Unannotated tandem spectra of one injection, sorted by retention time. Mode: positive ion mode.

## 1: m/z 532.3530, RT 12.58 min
small peaks, below 15%: 515.4419, 532.3478. mid-size peaks, 15-50%: 431.2584. big peaks, above 50% of base peak: 487.3440.

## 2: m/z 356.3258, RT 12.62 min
small peaks, below 15%: 149.0591, 150.0623, 233.1175, 234.1197, 310.1934, 320.2422. big peaks, above 50% of base peak: 318.2399.

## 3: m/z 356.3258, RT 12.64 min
small peaks, below 15%: 186.0978, 233.1149, 234.1221, 256.2052, 268.3276, 283.2237, 284.2350, 285.0533, 292.2591, 299.2133, 300.1821, 310.3485, 320.3333. mid-size peaks, 15-50%: 339.3101. big peaks, above 50% of base peak: 318.2711, 338.2509.

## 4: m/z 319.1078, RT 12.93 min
big peaks, above 50% of base peak: 263.0467, 319.1091.

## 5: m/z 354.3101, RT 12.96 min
small peaks, below 15%: 119.0703, 163.1320. big peaks, above 50% of base peak: 103.0750, 318.2396.

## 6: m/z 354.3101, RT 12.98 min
small peaks, below 15%: 233.1791, 318.9042. mid-size peaks, 15-50%: 175.0919, 336.3626, 337.3333. big peaks, above 50% of base peak: 102.9793, 318.2682.

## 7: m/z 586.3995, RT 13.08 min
small peaks, below 15%: 289.0664, 302.1906, 320.2251, 371.3847, 387.1771, 473.6703, 486.2038, 500.8847, 525.0441, 528.3431, 530.2210, 531.2381, 544.4209, 551.5171, 567.8398. mid-size peaks, 15-50%: 195.0221, 431.3759, 527.2500, 568.5275. big peaks, above 50% of base peak: 487.4252, 526.2827, 569.3445.

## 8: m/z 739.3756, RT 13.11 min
small peaks, below 15%: 320.2070, 424.3621, 444.4319, 531.3921, 541.5204, 554.5946, 629.4653, 645.3468, 663.3230, 693.2921, 694.4099, 703.3638, 712.4927, 722.3276. mid-size peaks, 15-50%: 253.1230, 442.2809, 679.6099, 681.6033, 695.2678, 721.3343. big peaks, above 50% of base peak: 545.3438, 641.6179.

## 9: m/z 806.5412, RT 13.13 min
small peaks, below 15%: 313.2063, 436.2639, 479.9799, 532.2629. mid-size peaks, 15-50%: 607.5567, 719.4573. big peaks, above 50% of base peak: 320.2557, 509.2780.

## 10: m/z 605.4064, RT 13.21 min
small peaks, below 15%: 265.1719, 509.3089. mid-size peaks, 15-50%: 546.4050. big peaks, above 50% of base peak: 547.3535.

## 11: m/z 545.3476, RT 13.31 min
mid-size peaks, 15-50%: 215.2182, 309.1307, 311.2638, 371.4102, 385.3625, 405.1933, 461.0076, 485.2305, 501.7559, 503.2119, 517.6255, 529.1894. big peaks, above 50% of base peak: 255.2508, 346.1939, 429.3131, 460.3543, 487.4816, 489.2224, 509.7842, 510.6747, 527.6679, 528.3408.

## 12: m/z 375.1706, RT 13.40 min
mid-size peaks, 15-50%: 263.0469. big peaks, above 50% of base peak: 319.1093, 375.1723.

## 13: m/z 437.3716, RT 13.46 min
small peaks, below 15%: 384.4509, 385.3909. mid-size peaks, 15-50%: 392.3297. big peaks, above 50% of base peak: 402.4146, 419.4267, 420.4107.

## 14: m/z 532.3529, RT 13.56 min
small peaks, below 15%: 195.0028, 339.2903. mid-size peaks, 15-50%: 431.2340, 488.2998. big peaks, above 50% of base peak: 375.1713, 376.1751, 432.2374.

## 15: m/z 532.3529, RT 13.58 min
small peaks, below 15%: 431.2478, 487.4675. mid-size peaks, 15-50%: 432.2762. big peaks, above 50% of base peak: 488.3377.

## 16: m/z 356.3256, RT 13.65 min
small peaks, below 15%: 255.1618, 256.0995, 257.2284, 268.0983, 270.2444, 298.2706, 299.2562, 302.3089, 310.3622, 314.1034, 326.0589. mid-size peaks, 15-50%: 234.1541, 283.1559, 284.2820, 296.3716, 300.1886, 313.2176, 320.3448, 339.3393. big peaks, above 50% of base peak: 318.2757, 338.3110.

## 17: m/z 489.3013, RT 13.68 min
small peaks, below 15%: 320.1126, 321.1147, 375.1717, 432.2372. mid-size peaks, 15-50%: 433.2402. big peaks, above 50% of base peak: 376.1749, 377.1777.

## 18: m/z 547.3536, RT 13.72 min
small peaks, below 15%: 249.9467, 475.9925, 488.3864, 489.2859, 503.2484, 521.5057, 539.1063. mid-size peaks, 15-50%: 529.1709, 530.3560, 538.3458. big peaks, above 50% of base peak: 487.2832.

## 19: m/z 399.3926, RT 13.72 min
small peaks, below 15%: 124.9996, 195.1378, 200.2013, 243.0986, 299.1614. mid-size peaks, 15-50%: 98.9839, 101.0958, 143.0103. big peaks, above 50% of base peak: 199.0730.

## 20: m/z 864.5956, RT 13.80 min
small peaks, below 15%: 356.3458, 378.2941, 465.4369, 476.8917, 580.3719, 657.7225, 665.7678, 759.7618, 780.5566, 804.2971, 807.2897, 847.7153. mid-size peaks, 15-50%: 509.3307, 567.2432, 763.6698, 766.4296, 777.6086, 802.8848, 846.9090, 864.5927. big peaks, above 50% of base peak: 679.6868, 806.5789.

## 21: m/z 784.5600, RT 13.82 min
mid-size peaks, 15-50%: 279.2225, 280.2685, 444.3068, 489.4647, 531.3555, 577.5708, 585.2573, 683.4509, 687.1689, 697.6039, 723.4923, 724.5201, 741.2520. big peaks, above 50% of base peak: 207.9324, 296.2647, 298.2937, 487.2560, 599.4540, 699.3292, 725.5811, 766.5264, 767.5291.

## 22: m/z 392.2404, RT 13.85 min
small peaks, below 15%: 223.1275, 374.2433. mid-size peaks, 15-50%: 306.1806, 392.2446. big peaks, above 50% of base peak: 307.1843, 308.1864.

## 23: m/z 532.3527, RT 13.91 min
small peaks, below 15%: 532.3546. mid-size peaks, 15-50%: 487.2972. big peaks, above 50% of base peak: 375.1720, 431.2340.

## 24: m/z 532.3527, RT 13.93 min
mid-size peaks, 15-50%: 431.2449. big peaks, above 50% of base peak: 487.3065.

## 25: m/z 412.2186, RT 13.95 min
small peaks, below 15%: 369.2144. mid-size peaks, 15-50%: 313.1522. big peaks, above 50% of base peak: 355.1499, 356.1579, 412.2202.

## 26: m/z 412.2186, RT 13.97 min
small peaks, below 15%: 313.1576. mid-size peaks, 15-50%: 355.2060, 369.2354. big peaks, above 50% of base peak: 356.1951.

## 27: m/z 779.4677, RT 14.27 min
small peaks, below 15%: 261.1761, 279.2681, 391.3215, 579.6100, 641.5687, 645.0155, 696.3602, 704.5362, 720.3812, 721.6973, 722.3719, 728.5937. mid-size peaks, 15-50%: 581.6431, 595.6693, 693.4138, 695.0788, 719.1171, 737.3430, 745.5509, 762.5099, 764.1759. big peaks, above 50% of base peak: 763.5612.

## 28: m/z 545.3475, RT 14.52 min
small peaks, below 15%: 164.9866, 442.4241, 459.9366, 460.7808, 464.3706, 483.5125, 489.2725, 502.1283, 536.9117. mid-size peaks, 15-50%: 266.1204, 282.1292, 320.2755, 423.2325, 446.1969, 485.3485, 486.0563, 487.3661, 501.2544, 507.8847, 528.4634. big peaks, above 50% of base peak: 284.2164, 527.3792.

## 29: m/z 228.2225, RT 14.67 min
small peaks, below 15%: 191.0924, 192.0967. mid-size peaks, 15-50%: 193.1114, 210.1525. big peaks, above 50% of base peak: 211.1162.

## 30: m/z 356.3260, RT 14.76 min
small peaks, below 15%: 121.0644, 133.0857, 165.0909, 231.0784, 232.0808, 271.1828, 286.0092, 288.1430, 313.1512. mid-size peaks, 15-50%: 227.1277. big peaks, above 50% of base peak: 320.2556.

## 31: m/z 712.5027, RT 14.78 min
small peaks, below 15%: 431.2337. mid-size peaks, 15-50%: 319.1089. big peaks, above 50% of base peak: 375.1714.

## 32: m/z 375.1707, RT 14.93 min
mid-size peaks, 15-50%: 375.1716. big peaks, above 50% of base peak: 263.0465, 319.1089.

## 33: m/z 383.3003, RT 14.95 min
small peaks, below 15%: 138.0651, 149.0964, 158.9039, 177.0919, 183.0627, 194.1171, 212.0318, 247.2397, 345.0186, 365.2101. mid-size peaks, 15-50%: 149.0594, 191.1067, 205.1222, 233.1528, 251.1974, 261.1494, 267.1924, 309.2389, 313.1770, 320.2574, 323.2552. big peaks, above 50% of base peak: 157.8968.

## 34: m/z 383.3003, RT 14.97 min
small peaks, below 15%: 149.0326, 151.1313, 165.0333, 241.2148, 267.1772, 271.1565, 281.3084, 313.2395, 324.2036, 325.2156, 337.3060, 347.3868, 355.3699, 366.3593. mid-size peaks, 15-50%: 251.1706, 261.1844, 295.1742, 309.2086, 320.2877, 327.1623. big peaks, above 50% of base peak: 323.3388, 365.3778.

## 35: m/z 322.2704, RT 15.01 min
small peaks, below 15%: 321.1980, 321.2318, 322.1396, 322.1736, 322.1883, 322.3304, 322.3476, 322.3636, 322.3816. mid-size peaks, 15-50%: 321.2616. big peaks, above 50% of base peak: 322.2706.

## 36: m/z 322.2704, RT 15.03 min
small peaks, below 15%: 98.1124, 123.1438, 137.1140, 151.0958, 152.0983, 154.1283, 179.1081, 198.1958, 207.2411, 262.2487, 263.2295, 277.2849, 287.3169. mid-size peaks, 15-50%: 303.3218. big peaks, above 50% of base peak: 304.2946, 305.2831.

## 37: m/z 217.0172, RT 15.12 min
small peaks, below 15%: 95.1206, 111.0739, 115.0489, 119.0873, 129.0347, 133.1022, 143.0060, 147.0252, 157.9861, 171.1385, 200.0293. mid-size peaks, 15-50%: 135.0405, 148.9961, 161.0830, 175.1529, 176.0460, 189.1147. big peaks, above 50% of base peak: 155.0061, 157.0248, 173.0216, 199.1338.

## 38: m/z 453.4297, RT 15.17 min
small peaks, below 15%: 312.3036, 365.2614, 393.3066, 395.1411, 417.3802. mid-size peaks, 15-50%: 435.2747, 436.4217. big peaks, above 50% of base peak: 226.1367, 227.1620, 228.1477.

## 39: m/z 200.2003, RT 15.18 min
small peaks, below 15%: 102.0912. big peaks, above 50% of base peak: 200.2008.

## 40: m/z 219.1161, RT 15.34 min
small peaks, below 15%: 88.9686, 93.1167, 107.1233, 109.0179, 123.1121, 155.1678, 159.0475, 159.9714, 161.1779, 174.9868, 189.2088, 191.1293. mid-size peaks, 15-50%: 121.1244, 135.1394, 145.1681, 149.1227, 163.2057, 177.1040, 178.0409, 202.1667. big peaks, above 50% of base peak: 90.9932, 201.1980.

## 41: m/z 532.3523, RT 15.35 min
mid-size peaks, 15-50%: 487.2972, 532.3534. big peaks, above 50% of base peak: 375.1719, 431.2341.

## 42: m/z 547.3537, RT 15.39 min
small peaks, below 15%: 487.3510, 489.4436, 529.3620. mid-size peaks, 15-50%: 505.3047. big peaks, above 50% of base peak: 530.4287.

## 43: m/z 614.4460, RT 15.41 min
small peaks, below 15%: 359.2209, 529.5103, 532.3670, 596.6716. mid-size peaks, 15-50%: 227.2432. big peaks, above 50% of base peak: 597.4882.

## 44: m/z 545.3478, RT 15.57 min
mid-size peaks, 15-50%: 185.0767. big peaks, above 50% of base peak: 184.0730.

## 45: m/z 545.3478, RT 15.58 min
small peaks, below 15%: 185.0163. mid-size peaks, 15-50%: 526.3628. big peaks, above 50% of base peak: 183.9707, 527.4280.

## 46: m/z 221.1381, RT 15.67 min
small peaks, below 15%: 108.9743, 121.1261, 123.0872, 137.1814, 147.1162, 149.1512, 151.0775, 161.1050, 163.2045, 164.9801, 193.1888. big peaks, above 50% of base peak: 203.1825.

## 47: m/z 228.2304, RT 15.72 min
small peaks, below 15%: 115.0943, 136.1203, 174.1567, 191.1796, 192.1824, 193.1858, 211.1964. big peaks, above 50% of base peak: 228.2329.

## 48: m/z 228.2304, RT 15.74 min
small peaks, below 15%: 191.0824, 192.1391, 210.1820. mid-size peaks, 15-50%: 193.1125. big peaks, above 50% of base peak: 211.1368.

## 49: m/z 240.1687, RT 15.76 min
small peaks, below 15%: 109.0901, 121.0703, 123.0992, 124.1075, 125.1371, 134.1757, 135.1373, 142.1477, 180.1450, 184.2111, 187.1369, 196.1061, 198.1590, 205.2274, 209.2497. mid-size peaks, 15-50%: 156.1076, 181.1311, 191.2100, 194.2302, 204.2022, 223.2295. big peaks, above 50% of base peak: 222.1334.

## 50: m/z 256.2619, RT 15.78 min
small peaks, below 15%: 83.0963, 95.0249, 109.9905, 124.1234, 127.1202, 136.1201, 157.0318, 170.0638, 182.1846, 197.1586, 199.0889, 203.1313, 214.1751, 221.2389, 229.1920. mid-size peaks, 15-50%: 196.1128, 201.1914, 212.2224, 220.1992, 228.1889. big peaks, above 50% of base peak: 238.1481, 239.1523.

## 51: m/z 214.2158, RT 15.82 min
small peaks, below 15%: 83.9889, 100.0514, 123.0020, 128.9654, 130.1067, 138.0921, 154.0711, 155.2002, 156.9940, 161.1951, 168.1462, 178.1678. mid-size peaks, 15-50%: 99.0926, 110.9842, 138.9493, 172.1269, 179.1220, 196.2308. big peaks, above 50% of base peak: 88.0347, 102.0821, 158.0810, 197.1174.

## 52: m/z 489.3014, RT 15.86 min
small peaks, below 15%: 210.1096, 264.0498, 265.0529, 319.1079, 375.1719. mid-size peaks, 15-50%: 320.1119, 321.1148. big peaks, above 50% of base peak: 376.1748, 377.1775.

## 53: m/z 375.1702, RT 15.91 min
mid-size peaks, 15-50%: 263.0467. big peaks, above 50% of base peak: 319.1090, 375.1719.

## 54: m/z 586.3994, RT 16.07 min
small peaks, below 15%: 487.9590, 525.2822, 527.4116, 530.2728, 531.3100, 544.4201. mid-size peaks, 15-50%: 431.3321, 545.3227, 569.5289. big peaks, above 50% of base peak: 487.2716, 526.2922, 568.4375.

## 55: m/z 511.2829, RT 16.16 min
small peaks, below 15%: 493.3903, 494.4050, 502.8481. mid-size peaks, 15-50%: 453.2559, 455.2393. big peaks, above 50% of base peak: 454.2493.

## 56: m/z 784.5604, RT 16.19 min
small peaks, below 15%: 280.2940, 281.2817, 431.3297, 727.9040, 767.7001. mid-size peaks, 15-50%: 487.4159, 728.7060, 766.6309. big peaks, above 50% of base peak: 298.1967.

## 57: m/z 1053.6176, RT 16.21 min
mid-size peaks, 15-50%: 465.4008, 488.9214, 531.2543, 532.4564, 545.2849, 567.2077, 791.3693, 843.5776, 857.7227, 936.4485, 945.7252, 952.4661, 968.5361, 972.6564, 987.4731, 1010.6289, 1011.8106, 1025.2826, 1032.5823. big peaks, above 50% of base peak: 485.2867, 546.2824, 993.6896.

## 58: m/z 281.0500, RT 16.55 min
small peaks, below 15%: 246.2201. mid-size peaks, 15-50%: 245.2073, 264.2016. big peaks, above 50% of base peak: 263.2143.

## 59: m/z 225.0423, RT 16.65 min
small peaks, below 15%: 109.0627, 123.0407, 141.1310, 165.0630, 167.1360, 168.1777, 169.1498, 183.1813, 189.2219, 209.7632, 211.0865. big peaks, above 50% of base peak: 207.1754, 209.0351.

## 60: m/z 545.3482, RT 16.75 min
small peaks, below 15%: 115.8804, 200.0668, 211.1900, 317.1280, 327.9550, 331.8113, 391.2693, 415.2580, 431.3949, 436.1447. mid-size peaks, 15-50%: 104.1059, 128.9536, 185.0771, 459.3309. big peaks, above 50% of base peak: 184.0730.

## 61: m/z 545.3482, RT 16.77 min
small peaks, below 15%: 173.1280, 184.0594, 208.0006, 371.2464, 413.3496, 415.3521, 441.1482, 457.3215, 460.1162, 460.9546, 463.1213, 489.3267, 499.3054, 502.1500, 510.4362, 515.4325. mid-size peaks, 15-50%: 487.3117, 501.1101. big peaks, above 50% of base peak: 459.3095, 485.2749, 527.3468, 528.3976.

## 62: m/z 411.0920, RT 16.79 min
small peaks, below 15%: 123.1051, 181.0629, 253.3068, 309.1255, 318.1730, 326.1830, 327.2748, 352.4052, 353.3024, 365.4279, 367.1633, 369.1497, 396.3270, 402.8723. mid-size peaks, 15-50%: 217.0351, 351.3649, 355.2633, 394.4693. big peaks, above 50% of base peak: 354.2988, 392.3238, 393.3536.

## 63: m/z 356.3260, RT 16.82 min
small peaks, below 15%: 103.0064, 135.1452, 151.1503, 177.1601, 191.0984, 244.2672, 256.2253, 267.1239, 270.1026, 282.1971, 284.1895, 285.2569, 297.2770, 310.3586, 313.1193, 324.2308, 328.2268. mid-size peaks, 15-50%: 296.3175, 318.3684. big peaks, above 50% of base peak: 268.2451, 338.2703, 339.2863.

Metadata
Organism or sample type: Homo sapiens
Mass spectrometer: LTQ Orbitrap Velos
Study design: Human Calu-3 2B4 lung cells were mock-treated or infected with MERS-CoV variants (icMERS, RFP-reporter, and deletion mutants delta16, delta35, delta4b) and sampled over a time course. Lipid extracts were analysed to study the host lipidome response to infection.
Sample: method: lipidomics, positive mode; material: Calu-3 2B4 cells; time: 12 hours; treatment: MERS-CoV delta16 mutant infection
Dataset: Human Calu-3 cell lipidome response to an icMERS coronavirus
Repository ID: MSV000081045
